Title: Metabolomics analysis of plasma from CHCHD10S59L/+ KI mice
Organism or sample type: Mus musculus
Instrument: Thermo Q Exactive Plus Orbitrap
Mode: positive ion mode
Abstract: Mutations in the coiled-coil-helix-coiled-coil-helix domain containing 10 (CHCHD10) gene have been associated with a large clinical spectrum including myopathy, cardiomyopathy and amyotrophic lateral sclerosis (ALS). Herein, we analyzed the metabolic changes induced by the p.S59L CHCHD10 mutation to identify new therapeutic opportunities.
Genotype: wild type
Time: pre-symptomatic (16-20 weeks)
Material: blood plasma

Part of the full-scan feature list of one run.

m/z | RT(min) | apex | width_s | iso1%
442.260 | 12.97 | 7.0e5 | 13 | -
149.024 | 13.01 | 3.5e5 | 112 | 13
120.102 | 13.04 | 3.6e5 | 130 | -
441.758 | 13.04 | 1.4e6 | 12 | -
461.756 | 13.06 | 7.7e5 | 5 | 57
483.769 | 13.07 | 4.2e5 | 9 | 58
371.212 | 13.10 | 2.8e5 | 4 | -
86.061 | 13.11 | 6.2e5 | 16 | -
112.076 | 13.11 | 5.2e5 | 14 | -
208.181 | 13.12 | 3.1e5 | 4 | 15
427.761 | 13.13 | 4.5e5 | 5 | 16
112.087 | 13.15 | 1.9e6 | 5 | 7
449.755 | 13.15 | 3.2e5 | 21 | 16
95.061 | 13.16 | 6.4e5 | 5 | -
476.761 | 13.16 | 2.7e5 | 14 | -
112.076 | 13.20 | 5.0e5 | 6 | -
382.164 | 13.20 | 3.1e5 | 4 | 18
219.098 | 13.20 | 9.5e5 | 7 | -
400.211 | 13.21 | 7.4e5 | 4 | 18
244.166 | 13.22 | 5.8e5 | 5 | 14
420.753 | 13.22 | 9.6e5 | 4 | 52
113.964 | 13.22 | 4.3e5 | 95 | -
114.092 | 13.25 | 4.9e5 | 17 | -
146.981 | 13.28 | 4.3e5 | 2 | -
483.769 | 13.28 | 3.7e5 | 6 | 64
303.885 | 13.29 | 3.9e5 | 10 | -
61.041 | 13.30 | 5.4e5 | 21 | -
112.076 | 13.32 | 5.6e5 | 16 | -
146.981 | 13.32 | 5.3e5 | 16 | 7
448.748 | 13.33 | 1.2e6 | 9 | -
455.756 | 13.33 | 6.9e5 | 15 | -
120.102 | 13.35 | 3.5e5 | 24 | -
449.249 | 13.36 | 6.6e5 | 9 | -
456.257 | 13.36 | 4.0e5 | 10 | -
461.755 | 13.39 | 3.8e5 | 6 | 52
114.092 | 13.40 | 5.1e5 | 12 | -
413.745 | 13.40 | 1.0e6 | 4 | 46
114.092 | 13.47 | 4.9e5 | 6 | -
61.041 | 13.48 | 5.3e5 | 19 | -
102.092 | 13.56 | 3.9e5 | 298 | -
